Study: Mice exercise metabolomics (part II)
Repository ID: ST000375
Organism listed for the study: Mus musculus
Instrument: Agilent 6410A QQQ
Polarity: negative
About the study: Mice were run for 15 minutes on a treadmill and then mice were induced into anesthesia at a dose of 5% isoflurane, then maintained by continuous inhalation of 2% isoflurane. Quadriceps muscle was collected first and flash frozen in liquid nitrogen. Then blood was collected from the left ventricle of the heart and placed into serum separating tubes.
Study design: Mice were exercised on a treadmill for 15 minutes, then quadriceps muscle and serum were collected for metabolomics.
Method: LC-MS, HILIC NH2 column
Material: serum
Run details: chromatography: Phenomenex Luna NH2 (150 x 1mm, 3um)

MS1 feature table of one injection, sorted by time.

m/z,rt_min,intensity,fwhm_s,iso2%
259.921,1.11,7.0e2,39,-
227.203,1.12,1.3e3,61,-
174.957,1.12,7.2e2,25,-
327.018,1.16,8.3e2,28,-
180.992,1.17,1.0e3,21,-
190.015,1.17,7.1e2,26,-
235.182,1.19,1.1e3,61,-
262.062,1.19,7.2e2,21,-
325.021,1.21,1.5e3,32,-
956.242,1.24,7.1e2,10,-
288.069,1.26,7.2e2,10,-
271.087,1.27,1.1e3,65,-
234.008,1.27,9.1e2,5,-
225.079,1.27,6.7e2,10,-
280.985,1.29,1.1e3,75,-
316.063,1.29,8.8e2,19,-
230.988,1.31,1.5e3,56,-
286.107,1.31,8.0e2,17,-
326.032,1.31,7.2e2,33,-
208.074,1.32,1.6e3,24,-
694.956,1.32,8.7e2,72,-
345.094,1.32,8.6e2,11,-
257.930,1.32,6.9e2,14,-
365.031,1.34,9.8e2,40,-
180.993,1.34,9.0e2,18,-
174.956,1.34,8.5e2,16,-
194.908,1.36,2.0e3,42,-
341.034,1.36,7.2e2,14,-
329.093,1.37,9.1e2,43,-
325.024,1.39,1.5e3,24,-
272.887,1.39,8.1e2,23,-
435.085,1.39,7.8e2,32,-
196.904,1.39,6.6e2,16,-
312.910,1.41,2.0e3,58,-
330.920,1.41,1.6e3,56,-
287.913,1.41,7.2e2,21,-
336.900,1.42,1.3e3,56,-
130.994,1.44,1.3e3,41,-
234.004,1.44,8.1e2,9,-
794.950,1.44,7.5e2,88,-
494.971,1.44,7.2e2,40,-
209.936,1.46,1.2e3,59,-
241.221,1.46,8.5e2,15,-
286.102,1.46,7.8e2,9,-
330.977,1.47,1.0e3,28,-
311.911,1.47,7.5e2,37,-
330.923,1.49,1.4e3,13,-
250.042,1.49,8.9e2,13,-
314.906,1.51,1.1e3,17,-
199.172,1.51,1.0e3,38,-
209.071,1.51,9.5e2,13,-
855.979,1.51,7.9e2,63,-
233.927,1.52,1.2e3,38,-
225.082,1.52,8.2e2,24,-
332.919,1.52,7.7e2,29,-
356.996,1.52,7.2e2,37,-
271.159,1.54,7.1e2,9,-
121.032,1.57,1.3e3,21,-
394.976,1.57,6.9e2,44,-
208.072,1.59,1.7e3,16,-
623.576,1.59,7.9e2,8,-
313.081,1.59,6.7e2,8,-
263.055,1.61,1.9e3,54,-
180.990,1.61,9.3e2,8,-
262.062,1.61,7.9e2,14,-
585.343,1.62,1.3e3,8,-
239.062,1.62,8.7e2,8,-
209.938,1.62,7.2e2,9,-
174.958,1.62,7.1e2,10,-
396.349,1.64,2.0e3,8,-
627.558,1.64,1.2e3,8,65
380.979,1.64,6.7e2,33,-
366.339,1.66,1.3e3,6,-
365.247,1.66,9.8e2,7,-
265.149,1.66,9.5e2,57,-
173.961,1.66,6.7e2,17,-
130.995,1.67,1.2e3,15,-
223.029,1.67,7.8e2,14,-
234.007,1.69,8.4e2,11,-
594.962,1.69,7.7e2,31,-
193.056,1.71,2.1e3,68,-
208.074,1.71,1.8e3,13,-
209.067,1.72,8.9e2,6,-
180.993,1.72,7.9e2,16,-
334.148,1.74,1.0e3,21,-
432.164,1.74,8.3e2,8,-
527.276,1.74,7.7e2,11,-
502.254,1.76,1.4e3,6,-
374.146,1.76,1.0e3,11,-
545.287,1.76,1.0e3,11,-
665.341,1.76,7.9e2,16,-
262.066,1.76,7.5e2,16,-
463.192,1.76,7.3e2,6,-
443.198,1.76,6.9e2,7,-
316.065,1.77,2.2e3,9,-
288.068,1.77,1.7e3,12,-
232.998,1.77,1.4e3,11,-
431.180,1.77,1.3e3,8,-
192.070,1.77,8.8e2,14,-
251.037,1.77,8.5e2,8,-
